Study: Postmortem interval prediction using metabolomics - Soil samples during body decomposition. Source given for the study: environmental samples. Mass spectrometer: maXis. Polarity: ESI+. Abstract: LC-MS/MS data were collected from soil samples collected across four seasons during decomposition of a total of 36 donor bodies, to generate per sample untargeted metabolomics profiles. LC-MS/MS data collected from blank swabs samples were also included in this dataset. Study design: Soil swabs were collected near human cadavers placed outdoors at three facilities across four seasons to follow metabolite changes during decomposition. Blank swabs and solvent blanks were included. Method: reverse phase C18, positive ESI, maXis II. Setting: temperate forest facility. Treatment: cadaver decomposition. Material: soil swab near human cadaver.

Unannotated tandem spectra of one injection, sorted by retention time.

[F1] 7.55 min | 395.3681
95.0858:27 97.1062:31 105.0654:18 111.0297:10 111.1179:26 121.0973:15 133.0651:13 141.1479:15 173.1446:14 177.1638:18 192.0704:10 201.1692:14 218.1995:12 239.1772:15 242.1693:19 257.2000:9 257.2305:10 275.2805:12 299.2621:19 325.1853:17 328.3052:11 337.0589:11 353.2485:11 377.3269:34 380.2906:11 393.3124:20 393.3556:18 395.3637:100

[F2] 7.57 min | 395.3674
81.0685:19 99.0457:17 111.1228:17 125.1390:18 133.0902:13 139.1502:20 146.0878:16 147.1191:17 149.0592:16 151.1045:15 153.1608:19 159.0866:18 159.1188:26 211.1598:14 215.1300:14 241.2002:18 265.2256:14 266.1538:16 289.2839:17 295.2514:16 331.1728:16 348.1455:14 359.3338:15 375.2652:24 380.1846:17 380.3061:34 393.3478:15 395.3630:100

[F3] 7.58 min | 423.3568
161.1263:23 163.1138:14 171.0803:16 171.1198:14 173.1162:14 175.1398:28 179.1082:15 180.9871:100 183.1366:13 189.0999:17 193.1649:21 200.0005:14 205.1573:15 217.1797:15 230.1701:14 234.0716:14 247.2368:14 249.0974:17 295.1162:15 297.2434:18 321.2607:18 349.1685:20 377.3329:14 403.3143:21 405.3356:53 406.2987:16 406.3677:14 421.3271:32

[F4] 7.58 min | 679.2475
119.0945:5 284.2235:4 323.2466:5 337.0228:5 337.1016:54 338.0960:8 361.2357:5 363.2002:4 365.0613:8 365.1352:100 366.1302:27 519.3221:4 676.4465:5 677.3607:9 677.4863:4

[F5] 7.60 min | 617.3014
107.0886:5 115.0763:7 126.0992:4 177.0306:4 200.1514:4 241.1930:7 269.1330:11 273.0760:4 275.0192:7 280.2407:5 287.1053:5 289.1292:5 315.0943:10 316.0897:8 337.0937:8 337.1921:6 389.1680:14 392.3650:5 425.3728:5 447.2267:4 484.2235:6 561.2377:6 614.4219:6 614.4981:7 615.3187:9 615.3575:6 615.4229:21 617.3063:100

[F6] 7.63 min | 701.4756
159.0941:2 191.0763:2 234.1389:2 240.0711:2 257.0518:2 261.1094:4 269.1347:2 303.3036:2 310.2011:2 310.2740:2 312.2898:2 337.1060:2 346.9734:2 365.1315:2 407.2525:2 419.2251:2 421.2370:2 467.1882:2 472.2270:2 490.4324:2 493.2214:2 572.2637:2 589.3179:2 663.4605:2 697.4445:2 699.4460:3 699.5103:3 701.4748:100

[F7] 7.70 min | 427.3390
95.0862:7 97.1047:6 142.0996:6 159.1117:7 163.1476:7 174.1343:10 183.0812:7 192.1089:6 195.1422:8 203.1388:9 203.1796:6 205.1621:6 215.1107:8 231.1843:6 234.1682:8 238.9506:7 261.1875:7 273.2427:6 327.2768:7 353.3195:7 384.2981:10 399.3039:6 407.3117:8 407.3384:8 407.3538:7 411.3495:14 425.3242:25 427.3445:100

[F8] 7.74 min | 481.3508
97.0936:4 99.1155:4 109.1043:3 177.9588:4 211.1594:6 223.1358:4 227.1301:6 229.2042:3 262.1458:4 274.2260:5 290.2511:5 295.0451:6 298.2609:4 306.2684:3 350.8194:5 381.3004:3 415.3558:3 443.2858:3 443.3066:3 444.3745:4 448.4126:3 465.3831:8 466.3472:4 478.3610:4 479.3026:5 479.3387:9 479.4292:5 481.3464:100

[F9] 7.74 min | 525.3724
144.0972:6 166.0899:7 177.0564:6 187.1573:6 191.1350:4 193.0539:7 203.1846:7 211.0952:9 211.9167:5 221.1587:4 223.0602:9 225.1663:6 227.1502:8 264.2489:7 279.2249:8 313.2677:4 313.2841:4 373.1369:6 423.3405:4 437.3201:4 447.2772:4 465.3344:5 522.3468:6 523.1746:4 523.2317:5 523.2821:18 523.3544:77 525.3752:100

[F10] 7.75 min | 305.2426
305.1320:11 305.2044:11 305.2411:100 305.7210:6

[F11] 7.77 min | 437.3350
111.0210:13 161.1323:10 172.0596:14 189.1521:12 193.1955:11 215.1719:10 227.1880:10 229.1679:16 240.1912:10 241.1919:12 279.2282:22 280.2391:11 295.2407:12 300.2097:10 311.2718:37 314.2295:12 324.2205:12 324.2448:10 324.2783:24 327.2385:11 417.3247:16 418.3049:10 419.3295:10 421.3102:11 435.2326:13 435.2701:20 435.3367:24 437.3312:100

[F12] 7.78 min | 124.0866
123.0504:16 124.0843:100

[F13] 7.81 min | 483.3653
136.0877:18 157.1035:28 172.0831:14 179.1052:19 180.1469:23 189.1046:22 193.0683:17 225.1410:14 227.1280:37 231.1632:15 237.1225:24 270.1342:25 278.1465:28 285.2503:20 297.2080:14 307.1500:17 311.2309:12 323.2663:14 400.3740:16 423.1611:19 445.3152:34 463.3376:16 465.3539:14 466.0733:16 468.3771:17 480.3147:16 481.2889:13 481.3603:100

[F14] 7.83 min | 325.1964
83.0831:7 97.0932:11 111.0451:9 111.1158:8 115.0422:7 149.1207:8 157.1269:7 179.1436:7 181.1621:8 200.1826:9 212.1105:5 213.1488:3 266.2559:6 283.2647:8 296.1418:5 296.2512:6 307.2143:7 309.2766:3 310.2682:5 322.3943:3 323.2112:6 323.2461:6 325.1975:100

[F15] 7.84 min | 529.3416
80.9341:24 109.0685:23 175.1492:26 179.0715:20 195.0633:24 227.0848:39 237.1214:17 251.0565:80 253.0592:17 269.0660:60 270.0731:55 279.0421:24 323.2328:27 325.1270:58 326.1399:41 337.0875:19 353.2043:35 381.1924:100 382.1390:17 382.1792:21 455.2510:63 456.2678:22 485.3253:20 485.3633:38 486.3454:21 509.3905:43 511.3618:22 526.3163:22

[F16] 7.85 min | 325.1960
107.0752:9 143.1019:6 160.1205:9 187.2285:6 207.1786:8 232.2166:7 241.2188:7 247.1919:4 269.1341:14 284.2984:9 285.2783:2 297.1437:6 309.1398:3 309.1999:7 309.2256:5 310.1842:10 323.1995:9 325.1946:100

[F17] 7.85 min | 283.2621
97.0876:52 115.0813:54 125.0916:35 136.1188:32 147.1200:23 163.1478:42 167.1409:53 185.1541:15 209.1805:32 247.2455:100 265.2117:62 265.2317:60 265.2566:50 281.2779:12

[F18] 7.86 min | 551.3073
95.0762:83 157.1133:46 175.1283:89 175.1460:47 237.0805:57 237.2200:74 290.7881:38 297.2288:39 321.1565:37 337.1067:69 349.2032:62 372.0736:45 402.1410:41 405.3610:41 421.1614:38 421.2214:49 429.3685:75 451.2557:49 477.2522:47 481.3678:39 489.3606:48 495.2211:39 517.3729:47 530.4299:44 548.3541:40 548.4016:75 549.3615:100 549.4139:53

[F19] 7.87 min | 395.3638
83.0884:51 95.0867:60 97.1033:55 111.1064:39 119.0887:39 123.1275:64 145.0962:100 157.1043:54 159.1085:100 179.1792:51 184.2238:73 185.1289:51 187.0050:43 195.0931:40 199.1454:93 221.2214:43 225.1285:52 227.1722:43 229.2057:42 241.1900:39 243.1971:47 243.2173:41 255.2060:51 267.1668:41 269.1998:50 285.2485:44 311.2680:91 329.3073:50

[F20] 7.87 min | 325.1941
111.1159:10 123.1142:10 125.0728:6 149.0572:8 199.1723:6 237.2544:2 247.2578:6 255.1713:5 259.2051:6 263.0970:4 269.2261:5 271.2334:8 307.2077:6 310.3150:5 325.1969:100

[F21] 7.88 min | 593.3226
94.0734:8 95.0896:10 157.1001:9 159.1035:10 185.1422:9 197.1141:7 200.9894:8 228.1801:7 251.2337:9 277.1752:11 277.2167:9 279.2273:11 293.2180:9 309.2448:7 311.0643:8 313.2666:13 337.2602:7 441.3992:8 481.1741:9 537.2452:28 538.2564:7 571.3417:8 575.4511:14 591.2942:12 591.3408:8 591.3516:10 591.4661:13 593.3218:100

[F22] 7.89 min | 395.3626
83.0916:8 97.1001:10 105.0722:8 123.1140:12 133.1030:9 135.1136:7 145.0921:10 145.1084:7 159.1163:7 161.1220:12 174.1159:8 179.1073:7 183.1104:7 185.1257:7 187.1463:10 195.1211:8 201.1277:7 209.1349:7 227.1768:8 247.2214:14 252.1955:8 257.2304:9 283.2419:9 297.2555:13 377.3038:8 393.2834:10 393.3128:10 395.3603:100

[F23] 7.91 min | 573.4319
123.1118:8 157.1085:6 190.9920:9 191.1766:6 193.0349:6 205.1246:7 213.0669:8 223.1953:9 255.2345:7 263.1595:7 265.0488:6 265.0720:8 290.2303:9 297.2389:9 308.1687:6 337.1100:18 338.1119:9 361.1541:8 365.0886:8 365.1343:10 422.1503:6 429.3210:8 440.3190:6 441.2180:6 442.4046:9 515.3071:6 571.3768:7 573.4283:100

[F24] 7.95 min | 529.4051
137.0850:13 167.1774:9 169.0912:9 172.1071:10 175.1049:15 185.0815:8 187.1395:9 199.1277:9 210.1239:12 234.1596:10 239.9995:10 244.2164:7 247.1974:10 251.0314:9 252.0724:7 325.1279:7 327.1198:10 363.2555:10 381.2948:8 417.3088:10 426.2424:7 449.3412:10 468.3513:9 508.3908:11 510.4371:9 527.3652:9 527.3999:15 529.4103:100

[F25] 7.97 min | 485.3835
209.1200:36 239.1655:57 254.1379:46 260.9572:78 261.2274:60 267.2709:38 271.1977:52 283.1069:33 292.0943:50 293.2295:22 295.1657:50 313.2607:36 409.3433:27 425.3313:22 443.3704:53 447.4300:38 449.3368:38 466.2972:64 469.3781:57 482.3784:29 483.3173:53 483.3601:100 483.5831:12

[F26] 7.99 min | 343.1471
85.1039:6 105.0336:18 111.1196:16 163.0742:100 164.0777:15 165.0802:9 230.1402:8 244.1488:6 341.2310:4 341.2673:4

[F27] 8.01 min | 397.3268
81.0681:16 91.0544:10 93.0685:23 107.0829:10 124.1293:12 131.0803:11 151.1421:8 159.0917:12 159.1108:9 201.1742:8 217.1752:9 223.1571:9 233.2178:8 244.2150:10 257.1806:13 261.1169:18 274.2459:10 284.3445:10 291.2784:10 294.2175:8 300.2731:10 329.2932:8 337.1053:10 379.2612:9 381.3742:9 395.2480:10 395.3655:69 397.3229:100

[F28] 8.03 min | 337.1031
95.0848:2 151.1445:3 177.1181:2 177.1624:5 184.0781:3 195.1214:2 240.1776:1 254.2376:3 297.2681:4 305.0887:1 335.1840:5 337.0996:100

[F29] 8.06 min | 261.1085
179.1841:5 261.1085:100

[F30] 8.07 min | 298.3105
163.0696:43 186.1714:81 233.2134:52 239.0745:100 241.2004:67 249.2349:30 253.1727:61 263.2343:84 270.9894:29 279.2058:61 281.2654:74

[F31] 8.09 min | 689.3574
99.0798:7 115.0723:7 117.0928:20 159.1333:8 173.0602:7 175.1069:9 175.1316:20 198.0058:8 215.0210:11 233.0779:7 233.1737:18 245.1047:7 291.2072:7 300.2198:10 302.1894:8 321.1164:7 389.2504:12 447.2883:10 479.2043:10 479.2653:20 480.2708:16 497.2730:13 545.2815:7 563.3862:8 633.2971:9 686.4353:7 687.5259:10 689.3543:100

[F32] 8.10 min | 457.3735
113.0947:23 137.1361:21 142.0682:29 151.0757:40 165.1246:21 173.0240:31 231.2015:33 243.2117:50 244.1575:25 244.1776:33 245.2337:29 249.1902:22 255.2081:22 259.1499:23 270.2706:21 287.1884:25 287.2550:22 301.2131:27 304.2328:23 315.1753:21 411.3470:39 437.3300:22 439.3572:100 440.1575:23 440.3247:41 440.3579:83 455.3132:37 455.3656:54

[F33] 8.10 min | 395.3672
81.0687:26 93.0660:15 99.0783:16 119.0829:33 121.1042:18 139.1421:15 145.0961:27 151.1276:16 159.1192:15 177.1660:15 178.1732:23 185.1354:17 197.1370:14 221.2060:14 231.1824:18 236.2337:15 247.2436:25 261.2062:16 282.2263:15 288.2579:18 309.2708:21 313.2849:14 316.3215:20 337.0919:18 379.3079:15 393.2937:14 393.3426:56 395.3667:100

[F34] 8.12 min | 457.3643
123.1105:27 153.0929:21 180.9830:15 187.1621:24 209.1260:16 215.1479:21 221.1523:22 229.1835:15 233.2220:17 243.2097:18 256.1114:17 257.2283:21 261.1095:18 289.2153:16 303.2356:17 311.2415:22 411.3738:36 412.3323:20 419.2897:36 421.3487:24 437.3508:31 438.4014:20 439.3530:55 440.3571:27 443.3228:20 455.2845:21 455.3722:35 457.3603:100

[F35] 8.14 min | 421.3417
85.0993:13 95.0822:11 134.1026:11 162.9779:11 163.1028:12 171.1170:16 175.1417:12 177.1240:22 180.9922:21 191.1744:17 203.1084:12 205.1548:18 212.9863:12 215.1833:18 229.1941:19 241.1970:16 243.2112:21 252.1570:13 255.0567:11 266.2041:11 269.2172:13 270.2250:19 281.2009:15 293.1133:15 335.2835:12 395.3683:11 419.2891:17 421.3384:100

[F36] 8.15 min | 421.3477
95.0876:18 149.1335:32 173.1378:14 177.1196:18 177.1466:13 178.1674:15 180.9902:22 185.1289:14 199.0003:15 201.1590:13 203.1807:14 211.1359:14 215.1739:12 228.2101:14 237.1445:15 241.2171:15 243.1391:13 243.2126:15 265.1972:20 269.2196:21 293.1183:19 311.2228:15 349.1754:12 365.1367:16 367.2053:12 401.3851:14 419.2862:14 421.3510:100

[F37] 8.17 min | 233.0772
173.0926:15 233.0780:100

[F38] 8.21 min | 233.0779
233.0796:100

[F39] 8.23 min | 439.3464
95.0444:17 95.0780:14 123.1192:13 137.1336:19 161.0911:15 175.1379:21 177.1651:16 187.1427:20 198.1964:14 199.1428:17 205.1447:15 207.1598:15 218.1577:14 231.1101:13 231.1781:15 232.2157:13 233.1526:33 234.1495:19 241.2227:20 247.1748:15 313.2035:14 343.2683:18 358.0814:15 405.4310:14 420.0636:19 421.3317:30 437.2641:16 437.3444:100

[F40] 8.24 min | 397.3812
81.0721:17 91.0674:15 109.1019:36 119.0848:19 121.1059:28 133.1064:15 145.0939:16 162.1355:13 163.1468:18 164.1455:16 165.1565:22 173.1206:17 175.1479:27 176.1529:15 215.1675:13 216.1387:13 217.1985:20 227.1792:18 242.1680:16 273.2528:11 275.2669:20 299.2895:24 301.2983:14 341.2197:11 377.3581:13 395.2805:12 395.3721:19 397.3862:100

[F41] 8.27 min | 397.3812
95.0877:97 107.0768:70 121.1003:94 125.1171:69 135.1233:93 137.1256:93 147.1155:55 149.1349:55 187.1454:69 195.1158:56 203.1731:58 213.1028:75 215.1301:100 230.1949:70 242.1796:65 243.1981:59 248.2573:65 249.2477:75 257.2215:66 277.2109:62 280.2608:97 297.1927:65 297.2200:58 331.2674:73 338.3333:66 362.3411:85 395.3577:76 395.3949:82

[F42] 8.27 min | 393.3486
83.0767:23 83.0904:16 95.0918:18 97.0968:15 128.0316:18 133.0961:22 137.1172:17 145.0940:19 157.0792:16 157.1083:21 158.0993:21 159.0566:15 159.1155:14 171.1175:39 185.1198:15 195.1200:18 197.1406:15 199.1521:16 203.1806:16 213.1589:24 253.2049:21 255.1787:18 295.2440:26 296.2305:17 309.2516:26 337.2918:16 359.3305:16 393.3468:100

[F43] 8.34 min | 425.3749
95.0865:35 109.1010:37 110.1063:14 163.1452:20 180.9887:37 187.1419:14 201.1629:22 203.1731:39 205.1700:17 205.1935:50 206.1947:13 207.1758:12 217.1542:15 217.1913:31 219.1729:20 229.1903:27 231.2115:24 233.1910:15 237.0543:12 243.2102:16 245.2243:17 257.2070:16 271.2409:17 273.2244:13 329.2594:19 407.3558:15 423.3527:100 425.3699:56

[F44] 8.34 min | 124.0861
124.0384:10 124.0690:31 124.0872:100 124.2475:4 124.3253:5 124.5519:3

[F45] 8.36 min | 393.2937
97.0922:7 111.1141:4 113.1384:7 125.1319:4 131.0842:5 145.1054:6 147.1028:3 149.0213:71 150.0261:7 151.0311:5 157.1028:4 159.1153:6 167.0292:32 168.0338:4 169.0239:3 186.1378:5 213.1560:5 221.2268:6 255.1996:8 261.1407:4 279.1447:7 281.1682:5 282.1863:7 301.2788:4 391.2678:4 391.3103:7 391.3553:4 393.2960:100

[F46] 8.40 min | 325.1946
121.0628:25 127.0399:30 163.1495:16 198.1149:17 213.1418:36 242.2120:19 251.0063:19 282.1694:16 295.2251:23 323.1469:23 323.3012:13 325.1979:100

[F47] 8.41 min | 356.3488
93.0662:5 95.0896:8 97.1051:5 99.0847:4 100.0755:5 107.0637:4 111.0784:5 125.0952:4 128.1067:5 203.1755:5 208.1779:5 282.3133:3 282.9131:3 303.2751:2 327.3502:3 338.2848:3 338.3212:5 339.3172:4 339.3508:6 356.3467:100

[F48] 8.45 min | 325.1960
195.0639:13 243.2077:11 281.2991:10 308.3163:10 323.2658:12 323.3147:13 325.1942:100

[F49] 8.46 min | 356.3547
95.0855:7 97.0992:12 111.1230:15 157.1270:21 197.1062:13 199.2128:7 219.0762:5 301.2447:7 307.2315:7 333.9817:8 338.2905:7 338.3464:14 356.3575:100

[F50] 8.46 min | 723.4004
97.0657:2 211.8304:2 235.1123:3 239.0850:3 249.1555:2 261.1151:2 335.0873:3 335.2203:2 391.1371:4 409.1512:2 444.0468:2 467.2736:2 499.1452:4 521.2784:8 522.2502:2 537.1868:3 555.1881:3 593.2436:5 611.2642:3 612.2746:4 667.2145:3 667.3185:10 668.3417:5 685.5104:2 720.5244:2 721.3978:4 721.4395:5 723.3906:100

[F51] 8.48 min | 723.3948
198.0854:2 233.1757:3 233.2153:2 305.2503:2 355.2732:2 427.3557:2 465.1919:3 466.2188:2 482.1431:3 499.1466:4 521.1890:3 521.2764:2 522.2798:3 537.1617:4 537.1920:5 555.1990:6 556.1622:2 594.2722:2 601.3662:2 611.2764:8 612.2731:2 667.2237:2 667.3386:10 668.3345:6 720.4210:3 720.4582:2 721.4459:3 723.3956:100
